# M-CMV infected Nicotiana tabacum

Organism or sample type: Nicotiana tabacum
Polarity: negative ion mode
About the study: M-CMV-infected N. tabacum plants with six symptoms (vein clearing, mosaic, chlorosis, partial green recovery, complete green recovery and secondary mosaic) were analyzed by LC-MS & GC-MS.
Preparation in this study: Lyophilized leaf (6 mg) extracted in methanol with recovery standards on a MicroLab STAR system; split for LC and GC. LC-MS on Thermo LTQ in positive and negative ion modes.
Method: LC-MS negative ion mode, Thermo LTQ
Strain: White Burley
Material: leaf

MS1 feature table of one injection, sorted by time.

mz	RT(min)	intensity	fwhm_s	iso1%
668.5	2.16	5.6e2	2	-
290.2	2.16	5.4e2	2	-
253.2	2.16	4.1e3	3	-
318.6	2.16	2.5e3	5	-
528.0	2.16	2.2e3	2	-
302.2	2.16	1.8e3	2	-
244.0	2.16	1.7e3	2	-
246.2	2.16	1.7e3	2	-
383.6	2.16	1.4e3	4	-
271.2	2.16	1.2e3	3	-
622.9	2.16	1.1e3	3	-
307.3	2.16	9.7e2	4	-
446.3	2.16	8.5e2	2	-
860.5	2.16	8.0e2	3	-
459.2	2.16	7.4e2	2	-
395.3	2.16	7.3e2	4	-
266.0	2.16	7.2e2	3	-
481.3	2.16	6.7e2	2	-
445.5	2.16	6.6e2	3	-
477.4	2.16	6.2e2	5	-
521.4	2.16	5.5e2	3	-
501.3	2.16	5.0e2	7	-
308.1	2.17	2.7e3	3	-
414.3	2.17	2.5e3	2	-
319.3	2.17	2.2e3	2	-
662.8	2.17	2.0e3	2	-
258.2	2.17	1.6e3	3	-
264.2	2.17	1.5e3	2	-
248.2	2.17	1.3e3	4	-
321.2	2.17	1.3e3	3	-
896.5	2.17	1.1e3	3	48
373.3	2.17	9.8e2	6	-
879.4	2.17	8.8e2	2	-
620.2	2.17	8.6e2	3	-
670.5	2.17	7.2e2	2	-
447.4	2.17	7.1e2	4	-
388.3	2.17	6.9e2	12	-
478.3	2.17	6.2e2	2	-
374.3	2.17	6.0e2	2	-
381.2	2.17	5.5e2	3	-
300.2	2.17	5.4e2	3	-
240.1	2.17	5.3e2	5	-
578.2	2.17	4.8e2	2	-
438.2	2.18	3.1e3	2	-
329.3	2.18	2.0e3	2	36
412.2	2.18	1.8e3	2	28
454.2	2.18	1.8e3	3	-
321.9	2.18	1.5e3	4	-
278.3	2.18	1.2e3	3	-
252.3	2.18	9.7e2	4	-
361.2	2.18	8.0e2	5	-
262.2	2.18	5.9e2	2	-
371.2	2.18	5.9e2	4	-
376.3	2.18	5.2e2	15	-
306.2	2.18	5.0e2	9	-
396.3	2.19	1.7e3	3	30
220.2	2.19	8.7e2	3	-
411.1	2.19	8.3e2	2	-
340.1	2.19	7.1e2	3	-
659.4	2.19	6.6e2	1	52
642.5	2.19	4.8e2	4	-
451.1	2.20	8.1e2	3	-
303.2	2.20	6.6e2	7	-
293.1	2.20	5.8e2	29	-
245.0	2.20	2.8e3	2	-
289.1	2.20	2.8e3	3	24
96.3	2.20	2.2e3	3	-
344.3	2.20	1.1e3	2	-
202.3	2.20	9.7e2	5	-
286.2	2.20	9.0e2	7	-
287.1	2.20	8.7e2	3	-
386.4	2.20	7.3e2	4	-
450.3	2.20	4.9e2	5	-
423.1	2.21	1.1e3	3	-
688.2	2.21	1.1e3	2	-
236.1	2.21	1.0e3	6	-
430.3	2.21	5.2e2	4	-
241.1	2.22	2.4e3	3	-
357.1	2.22	7.8e2	3	-
444.4	2.22	5.2e2	3	-
247.1	2.23	2.2e3	2	-
605.2	2.23	8.8e2	2	-
431.3	2.23	6.9e2	3	-
267.2	2.24	9.4e2	3	-
603.0	2.24	4.9e2	4	-
288.8	2.25	2.6e3	3	-
585.4	2.25	5.5e2	3	-
192.2	2.26	1.4e3	3	-
389.3	2.26	1.3e3	4	-
351.2	2.26	2.6e3	2	23
417.3	2.26	1.6e3	2	33
517.1	2.26	1.5e3	2	33
251.0	2.26	1.5e3	11	-
292.2	2.26	1.0e3	4	-
238.0	2.26	7.1e2	3	-
473.3	2.26	6.2e2	2	-
194.0	2.26	4.8e2	15	-
307.2	2.27	1.7e3	3	-
461.2	2.27	8.3e2	2	-
236.5	2.28	2.9e3	6	-
416.3	2.28	5.9e2	5	-
408.2	2.28	5.8e2	2	-
434.3	2.29	2.1e3	3	38
421.0	2.29	1.6e3	2	41
368.1	2.29	1.5e3	2	-
407.2	2.29	7.1e2	4	-
401.1	2.29	6.4e2	3	-
336.1	2.29	5.6e2	4	-
402.2	2.29	4.9e2	7	-
320.3	2.30	5.9e2	4	-
385.1	2.30	5.3e2	4	-
321.3	2.30	5.2e2	4	-
725.3	2.31	6.1e2	5	-
215.1	2.31	3.3e3	2	17
596.9	2.31	5.2e2	9	-
393.1	2.32	1.1e3	2	-
343.2	2.32	7.3e2	3	-
307.2	2.33	4.1e3	2	18
279.2	2.33	3.4e3	4	22
491.2	2.33	8.3e2	4	39
288.4	2.33	4.9e2	6	-
539.3	2.34	1.5e3	3	-
375.2	2.34	7.0e2	3	-
363.2	2.34	6.7e2	3	-
349.2	2.35	2.1e3	3	-
514.2	2.35	1.9e3	11	-
417.3	2.35	1.8e3	2	32
265.1	2.35	1.6e3	2	-
605.3	2.35	1.5e3	2	30
479.2	2.35	1.3e3	2	25
272.2	2.35	8.1e2	3	-
462.2	2.35	6.7e2	3	-
266.3	2.35	5.4e2	6	-
358.3	2.36	9.7e2	5	-
529.3	2.36	5.2e2	6	-
295.0	2.36	5.0e2	5	-
502.5	2.36	4.9e2	4	-
285.2	2.37	7.3e2	2	-
160.2	2.37	1.1e3	18	-
400.8	2.37	6.2e2	5	-
377.2	2.38	5.4e2	8	-
567.3	2.39	2.0e3	2	25
356.1	2.39	1.9e3	2	-
419.2	2.39	1.0e3	2	-
357.2	2.39	8.5e2	5	-
473.4	2.39	8.3e2	3	-
378.4	2.39	7.1e2	5	30
706.3	2.39	7.0e2	2	-
390.2	2.39	5.8e2	5	-
366.4	2.39	5.8e2	8	-
471.3	2.39	5.4e2	3	-
367.9	2.40	3.3e3	2	33
371.2	2.40	3.0e3	2	25
350.2	2.40	1.5e3	2	-
386.1	2.40	1.2e3	6	-
323.0	2.40	9.5e2	3	-
286.2	2.40	5.8e2	4	-
362.2	2.41	6.2e2	2	-
702.2	2.41	5.9e2	8	-
364.4	2.41	5.4e2	6	-
414.2	2.41	4.8e2	4	-
359.2	2.42	1.1e3	3	-
505.2	2.42	7.1e2	2	-
206.4	2.42	1.6e3	4	-
459.4	2.42	8.5e2	3	32
282.5	2.42	6.9e2	10	-
383.2	2.42	5.4e2	4	-
517.2	2.42	5.3e2	5	-
328.2	2.42	4.8e2	5	-
441.3	2.43	9.9e2	3	-
674.4	2.43	5.8e2	4	-
493.3	2.43	5.7e2	3	39
236.2	2.44	1.1e3	7	-
437.1	2.44	7.2e2	4	-
307.3	2.44	6.3e2	5	-
486.2	2.44	5.8e2	6	-
445.2	2.44	5.3e2	10	-
221.1	2.45	1.7e3	3	-
436.1	2.45	1.0e3	8	-
222.2	2.45	9.5e2	14	-
820.2	2.45	9.0e2	2	42
431.2	2.45	7.7e2	5	-
367.1	2.46	3.7e3	2	-
239.0	2.46	1.8e3	3	-
401.2	2.46	8.9e2	4	-
409.4	2.46	6.0e2	5	-
690.2	2.46	5.6e2	5	49
263.2	2.47	3.3e3	2	-
344.3	2.47	1.5e3	2	-
264.2	2.47	1.3e3	4	-
277.2	2.47	9.1e2	4	-
399.2	2.47	7.2e2	3	-
429.1	2.47	6.2e2	7	-
537.2	2.47	5.6e2	3	-
717.9	2.47	5.2e2	4	-
235.0	2.47	1.9e3	2	-
759.4	2.47	1.0e3	4	-
369.3	2.47	8.4e2	2	-
295.1	2.47	8.1e2	3	-
533.3	2.47	7.8e2	3	40
